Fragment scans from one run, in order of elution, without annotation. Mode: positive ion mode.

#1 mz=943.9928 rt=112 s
943.9990:100 887.6078:48 820.6711:45 742.8749:83 734.2838:40 715.5592:50 690.7551:35 689.9767:46 663.7428:36 648.5259:38 642.6408:59 630.9560:38 627.9332:38 626.1161:52 607.6287:71 583.5010:37 545.7731:38 521.1476:42 505.1998:58 473.8789:51 467.8692:38 440.1042:43 432.3101:51 415.9329:50 399.0812:45 261.1011:54 233.0760:44 168.0477:46

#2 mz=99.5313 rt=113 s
97.0282:73 88.0242:100 87.0395:5 87.0006:49 82.0151:30 79.0172:40

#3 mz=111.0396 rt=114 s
111.0416:52 100.0302:64 99.0167:74 97.0308:97 88.0209:80 79.0180:100

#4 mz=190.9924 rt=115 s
190.9930:14 181.0635:17 179.9630:12 173.1137:13 171.9983:11 168.9792:12 167.9770:100 167.0464:13 166.9783:17 162.0048:10 158.0636:17 155.1056:29 150.0589:13 149.9647:26 139.9817:27 138.9850:13 135.0797:13 131.9303:19 130.0868:45 126.0417:16 126.0038:16 125.9866:23 125.9502:19 116.9633:14 105.9638:13 98.9572:30 87.0432:31 84.9596:10

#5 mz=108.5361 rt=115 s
97.9941:62 97.0285:54 89.0261:60 87.0061:100 86.0038:28 80.0570:61 79.0180:82

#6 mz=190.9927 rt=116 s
174.9942:20 174.9416:27 173.1004:20 169.9731:44 168.9788:35 167.9758:86 167.9367:26 166.9976:22 166.9770:26 163.0440:20 162.0782:33 161.0471:23 159.0701:42 157.0430:24 155.0709:31 149.9647:100 148.9683:41 143.9969:64 139.9839:32 136.0798:39 132.9760:35 131.9600:29 130.0845:77 124.9926:29 121.9901:36 113.9425:26 87.0450:50 84.9634:34

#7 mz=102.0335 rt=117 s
100.0341:23 97.0278:62 91.0333:35 88.0224:100 83.9730:9 79.0180:54

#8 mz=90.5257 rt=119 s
90.5261:41 88.6551:10 88.0245:100 79.0152:54

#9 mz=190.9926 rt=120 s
190.9954:44 189.1238:17 174.0540:20 172.0975:17 168.9793:19 167.9787:100 166.9850:16 162.0049:15 155.0512:22 154.9695:18 150.9713:19 150.0103:24 149.9834:19 149.1019:25 146.0265:20 143.9964:27 142.0797:16 139.9855:22 130.0866:44 125.9858:26 108.9377:26 106.0358:17 105.9639:17 98.9949:27 87.0452:18 85.9652:20 84.9579:22 80.9419:21

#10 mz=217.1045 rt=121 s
217.1046:91 215.0272:41 204.0629:39 199.0962:44 197.0215:34 196.9825:30 195.0506:66 193.1229:29 186.0657:38 183.1240:30 181.0876:58 179.0015:29 174.9784:36 165.9971:30 161.9922:37 160.9908:34 159.0977:28 158.0812:30 156.9284:34 152.9540:27 129.9782:34 111.0834:33 109.1017:27 106.0457:29 106.0313:27 105.0330:100 87.8892:30 85.0954:29

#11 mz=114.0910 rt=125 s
114.0908:100 88.0011:11

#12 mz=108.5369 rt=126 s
102.9706:76 100.1276:45 98.0141:100 97.9964:58 94.1112:8 87.0042:95

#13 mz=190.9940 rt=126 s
190.9973:64 185.9599:28 171.9905:37 169.9718:31 168.9783:30 168.0321:34 167.9772:99 166.9833:80 163.0187:27 162.0099:35 161.0623:25 155.9710:24 155.1106:25 154.0995:25 150.9468:26 149.9669:44 148.9989:31 143.9938:23 141.9706:25 139.9809:35 137.0604:23 135.9825:41 130.0892:100 126.9564:32 123.9698:35 121.9703:23 106.9546:27 85.9596:26

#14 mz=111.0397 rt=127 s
109.0269:42 107.8571:20 106.0324:30 99.0186:48 97.1245:8 97.0291:100 88.0212:42 87.0005:10 79.0162:46

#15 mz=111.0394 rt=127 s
109.0311:29 108.9273:8 105.0143:45 104.0508:5 99.0142:32 98.9632:18 97.0313:85 90.0072:32 89.0374:33 88.0236:100 87.0302:4 87.0032:38 79.0159:41

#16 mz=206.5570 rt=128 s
204.0559:55 199.0809:39 197.0132:30 196.0628:73 195.0483:62 189.9312:50 186.0549:51 185.0934:56 184.9852:34 182.0602:54 177.0253:41 163.1076:35 163.0340:37 163.0035:28 160.9892:15 151.0299:54 148.1194:45 147.0662:47 130.1665:32 125.9816:30 119.9739:38 115.9854:28 106.0375:32 105.0307:100 97.9709:31

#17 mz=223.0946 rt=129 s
223.0975:100 221.0367:45 213.0639:31 204.9302:53 198.9632:36 197.0468:38 195.0869:56 188.0208:34 182.0898:51 182.0013:47 181.9262:47 180.9567:46 163.1127:31 157.9725:50 155.1008:48 152.0579:62 150.1565:37 149.0937:36 143.0031:56 141.9589:30 137.1256:38 137.0581:42 135.0776:31 131.9761:49 109.0249:50 105.0306:29 95.9758:73 95.0851:62

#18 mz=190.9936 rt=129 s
190.9913:34 187.0706:30 171.0689:25 168.9804:25 168.0357:30 167.9761:100 166.9841:47 163.0518:27 163.0264:31 159.0477:33 148.9481:27 146.0506:26 144.0655:22 143.9937:21 139.9928:33 138.9898:22 137.0605:29 131.0868:45 130.0863:78 128.9400:29 128.0048:21 125.9861:33 113.0979:26 105.0327:25 102.9384:33 99.0424:25 99.0187:24 87.0451:78

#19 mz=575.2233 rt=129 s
559.1190:11 530.9332:10 524.7256:10 501.1814:11 470.9879:11 470.9447:10 466.5627:11 454.1198:14 430.2292:16 410.9282:10 381.2374:10 368.3284:10 367.1433:12 366.1407:17 365.1373:100 362.1805:10 362.1238:11 344.1764:10 341.9485:16 338.1101:9 337.1041:95 335.0315:11 334.8641:15 323.0406:10 264.9931:10 261.1083:28 209.0434:13 163.0416:14

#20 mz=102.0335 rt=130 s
100.0356:12 97.0274:33 89.0450:3 89.0262:8 88.0240:100 84.9575:13 80.0304:9 79.0179:71

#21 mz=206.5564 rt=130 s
204.0555:42 197.0108:30 195.0456:44 192.0387:32 185.0745:24 181.0396:24 179.0040:36 172.0793:33 171.0533:33 170.9649:24 170.0951:32 170.0303:22 165.1128:29 164.9971:28 160.9842:24 152.0726:32 152.0383:33 147.1145:29 142.0963:22 141.9352:34 139.9784:34 126.0128:37 125.9848:38 123.0862:22 115.9790:34 115.0835:33 106.0396:23 105.0333:100

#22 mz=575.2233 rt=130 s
557.2682:16 545.0950:16 539.2390:16 515.3361:14 484.2574:17 483.0637:20 482.8583:15 444.6789:16 395.0678:17 382.0142:14 366.1363:22 365.2290:15 365.1375:100 365.0884:15 352.9398:14 339.1175:20 338.1126:38 337.1501:14 337.1053:80 336.7878:14 334.6786:18 286.9864:17 286.0071:16 262.1143:14 261.1485:21 261.1102:58 233.0778:33 225.1077:14

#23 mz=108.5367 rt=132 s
106.1154:65 99.0167:100 97.9906:56 97.0286:100 93.0572:100

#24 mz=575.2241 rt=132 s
551.0994:14 539.4189:14 531.1118:15 476.0019:20 475.1694:19 435.0841:14 409.1326:15 407.0533:16 389.0879:18 388.0219:16 370.0704:17 366.1394:17 365.1909:18 365.1366:100 363.9003:15 358.7266:18 338.1161:23 337.7225:21 337.1033:70 273.0310:15 270.0268:19 261.1092:44 254.9692:19 233.0714:34 218.0789:15 203.0645:16 172.1001:30 98.0851:16

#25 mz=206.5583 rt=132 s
205.0070:24 204.0545:55 199.0921:27 195.1257:37 195.0494:41 190.1176:21 188.0208:29 187.0569:20 179.0068:21 175.0311:39 174.0619:43 171.1208:20 165.9997:30 165.0032:33 164.1198:28 162.0935:29 162.0049:21 151.0446:35 144.8253:32 143.9962:32 141.9541:24 141.0507:34 128.9806:30 105.0332:100 84.0004:3

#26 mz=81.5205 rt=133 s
79.0187:100

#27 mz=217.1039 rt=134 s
217.1043:100 204.0530:52 201.1106:24 200.9366:22 199.1026:22 197.0124:33 196.0508:34 195.0575:27 192.0330:22 191.0754:25 183.1071:42 182.0977:25 176.9326:21 173.1344:25 154.9868:28 146.0336:24 139.0741:24 136.0474:21 135.0821:29 135.0497:22 112.0852:26 105.0321:55 99.0518:22 95.0838:22 91.0637:24 91.0352:31 85.0642:22 82.9757:22

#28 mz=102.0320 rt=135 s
100.0321:31 97.0281:35 91.0238:29 88.0220:88 88.0011:14 84.9598:25 79.0188:100

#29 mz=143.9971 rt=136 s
143.9964:21 137.9649:26 133.0536:9 128.9489:24 127.0750:35 125.9924:30 125.0526:26 122.0154:29 107.0862:35 102.9750:38 99.0799:15 99.0423:30 98.0693:21 97.1029:33 85.9540:24 84.9601:100 83.9784:31 79.0215:41

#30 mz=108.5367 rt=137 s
107.0122:50 97.0305:73 96.0055:74 87.0041:100 84.0186:98

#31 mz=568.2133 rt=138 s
565.8143:27 508.1128:25 503.1861:21 483.4830:23 478.2817:24 399.1192:23 389.1622:24 383.1067:29 366.1352:44 365.1366:33 357.1580:22 338.1138:44 337.1063:100 327.1234:29 326.1963:29 276.0551:22 268.0505:25 254.1106:26 253.1312:25 251.1227:41 249.0482:22 243.9633:20 234.1212:20 226.1050:25 223.0708:30 149.0524:21 129.0167:28 123.0483:25

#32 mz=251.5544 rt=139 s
242.0697:65 240.0448:65 238.0436:56 231.0497:99 222.0842:78 220.1272:59 218.0671:68 215.1206:63 215.0228:86 209.0635:68 207.0589:56 205.0896:57 199.0445:69 193.0843:63 189.0092:61 184.9880:56 178.9989:59 172.1002:59 157.0854:54 146.9963:77 139.0410:100 128.9806:55 126.9027:65 126.1021:63 123.1149:57 110.9871:62 109.0290:59 86.0979:64

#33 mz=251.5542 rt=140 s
246.0576:58 242.1407:47 241.1085:50 233.0758:52 232.1479:47 232.0782:56 231.0429:63 228.9570:52 227.0237:57 222.9857:54 213.1160:59 209.0719:47 209.0145:49 208.0957:47 198.1170:50 186.0385:51 172.0997:100 169.0102:45 166.0585:48 161.9922:46 161.0572:67 135.9685:59 129.0912:47 128.9850:43 125.0949:64 111.0499:52 98.9751:68 85.1027:50

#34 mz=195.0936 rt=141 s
195.0913:100 193.2168:19 191.0507:22 179.0653:22 177.1152:41 174.1929:12 171.9488:27 170.9543:29 163.0339:27 160.0772:36 152.9638:24 151.0400:26 149.9712:30 148.0878:44 147.0927:9 144.9592:30 138.0641:27 138.0233:37 135.0862:36 133.0838:8 128.1554:7 123.9678:26 110.0757:33 105.0366:35 89.0599:39

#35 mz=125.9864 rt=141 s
124.0585:34 120.9995:31 120.9798:23 109.0726:36 99.0423:33 84.9591:100

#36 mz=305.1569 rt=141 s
305.1559:100 303.1590:7 295.1298:13 289.2778:8 286.8546:7 286.1547:8 245.1197:8 245.0388:10 227.1165:11 218.0404:10 216.0983:9 213.0462:10 207.0100:9 205.0950:11 202.1530:11 199.1228:9 197.0912:7 185.1608:10 184.0749:8 180.0909:11 175.1204:8 171.0712:9 169.9704:9 167.9650:11 145.0763:12 139.0717:12 138.0627:11 121.0629:9

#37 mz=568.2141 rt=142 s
540.1111:15 520.1306:14 469.0863:14 447.6558:19 442.6556:16 433.1449:16 404.1007:16 401.0291:13 366.1419:25 365.1372:20 338.1043:15 337.1032:100 319.0184:16 317.0294:17 316.9904:15 297.9955:14 295.0786:15 290.0355:14 254.1046:47 252.1608:14 251.1223:26 228.0613:14 226.1124:13 210.0763:13 194.0744:15 185.0770:13 185.0526:13 123.0419:15

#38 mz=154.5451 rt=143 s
152.0455:44 151.0433:38 150.9981:7 149.0451:44 146.8469:21 145.0886:9 145.0129:30 144.8612:13 143.9795:44 140.0489:28 137.0907:3 135.0220:37 133.0471:35 131.0298:32 113.9678:100 113.0937:29 110.0662:36 105.0347:48 100.9949:28 97.9905:39 91.0353:35 88.0198:28 84.0769:26

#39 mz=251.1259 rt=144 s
251.1272:100 245.0642:27 245.0206:22 240.0881:40 236.0511:20 233.1915:19 232.0665:25 231.1104:31 231.0832:30 227.0360:19 223.0603:19 221.0723:27 215.1237:25 211.0490:27 206.0504:23 198.1257:19 191.1087:25 187.0326:20 186.0930:24 184.0752:29 178.0984:21 169.9837:23 167.0672:19 151.9820:22 133.9685:22 107.0926:21 105.0327:26 95.0840:28

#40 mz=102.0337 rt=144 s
97.0272:22 91.0221:23 88.0232:100 85.0167:10 84.9617:16 83.0302:18 80.0305:22 79.0186:68

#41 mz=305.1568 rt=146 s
305.1576:100 298.0303:15 293.1219:17 289.0751:14 285.1035:16 282.0267:13 239.0663:23 238.0744:16 227.1678:16 227.1288:15 220.0712:15 197.0664:14 190.1314:13 187.9364:17 185.1152:16 181.0450:23 181.0076:14 177.0643:14 165.1275:14 163.0696:20 145.0480:20 137.0578:13 134.9760:17 123.0399:13 116.9660:14 115.0772:16 100.0740:13 86.0980:16

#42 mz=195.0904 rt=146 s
195.0896:100 193.1203:16 184.0833:16 181.0852:18 181.0664:16 179.0150:19 177.1101:13 176.0823:17 175.0496:25 172.0403:19 171.9620:21 170.9831:15 167.9781:18 157.0033:14 152.9689:13 151.0422:17 150.0153:20 149.0954:34 149.0525:14 141.0437:24 138.0665:17 137.0884:13 136.0735:15 135.0822:27 125.9727:19 113.0684:18 89.0600:16 80.0020:21

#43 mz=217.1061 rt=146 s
217.1041:100 214.0490:23 204.0596:27 203.0589:32 201.1172:25 200.1260:24 198.1452:29 197.0109:22 195.0437:42 194.0775:34 186.0550:23 183.1021:22 182.9978:26 180.0139:35 178.1302:22 177.0096:26 174.0515:21 160.9904:24 159.1079:21 158.0388:30 157.1453:23 157.1154:23 155.1132:20 153.0230:20 152.1487:22 143.0364:22 125.9839:24 105.0304:98

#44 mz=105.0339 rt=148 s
105.0352:100 90.0194:36 86.0592:37 81.9035:3 77.0408:59

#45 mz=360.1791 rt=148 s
343.2141:11 338.0549:10 332.1191:11 328.1923:15 306.0392:12 303.1404:13 303.0857:11 301.1296:11 285.1267:12 268.0698:11 267.0554:13 246.9849:14 234.9253:12 232.9150:11 229.0925:12 225.1345:12 212.1014:11 197.0813:11 182.0468:11 181.0464:11 167.0670:17 164.0757:23 163.1050:12 163.0755:100 158.9949:11 151.1007:12 132.1177:11 105.0362:21

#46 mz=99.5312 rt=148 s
98.0181:67 97.9885:43 97.0294:100 88.0228:85 82.0132:45 79.0197:39

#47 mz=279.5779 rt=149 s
277.0736:100 270.0610:22 268.1709:19 268.0742:91 268.0276:24 261.1619:20 261.0204:36 259.0630:22 258.1696:21 223.0570:58 221.0838:21 207.0158:19 197.0801:19 195.0426:23 185.0829:57 183.0370:20 179.1238:21 179.0041:19 178.0663:22 177.0887:23 175.0415:29 160.9923:20 159.0250:20 158.9988:19 155.0412:22 113.0957:19 95.0780:19 89.0599:25

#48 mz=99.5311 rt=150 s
97.0285:100 88.0198:77 83.0482:72 79.1011:32

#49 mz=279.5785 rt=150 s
277.0702:100 274.8408:38 268.0730:97 263.0999:52 259.0636:36 257.0720:34 251.0856:57 238.0589:52 238.0344:29 232.0844:35 231.9209:40 223.0515:58 217.9555:29 214.1244:33 211.0575:36 206.1129:29 204.0800:36 204.0402:32 197.2254:32 194.0718:42 186.0386:36 185.0393:40 182.9950:29 161.0624:32 153.0548:34 138.9734:32 105.0347:32 97.9650:29

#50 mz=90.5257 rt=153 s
90.5258:58 88.0221:100 81.5224:42 79.0144:56 75.0105:56

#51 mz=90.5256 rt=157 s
88.0224:100 87.9807:5 87.9043:38 87.0025:51 86.0556:47 79.0176:54

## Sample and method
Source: Homo sapiens
MS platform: maXis (Bruker Daltonics maXis series)
Preparation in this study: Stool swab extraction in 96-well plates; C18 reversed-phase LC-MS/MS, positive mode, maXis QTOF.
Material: human stool
Dataset: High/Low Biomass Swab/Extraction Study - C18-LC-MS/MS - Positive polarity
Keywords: HighBiomass, LowBiomass
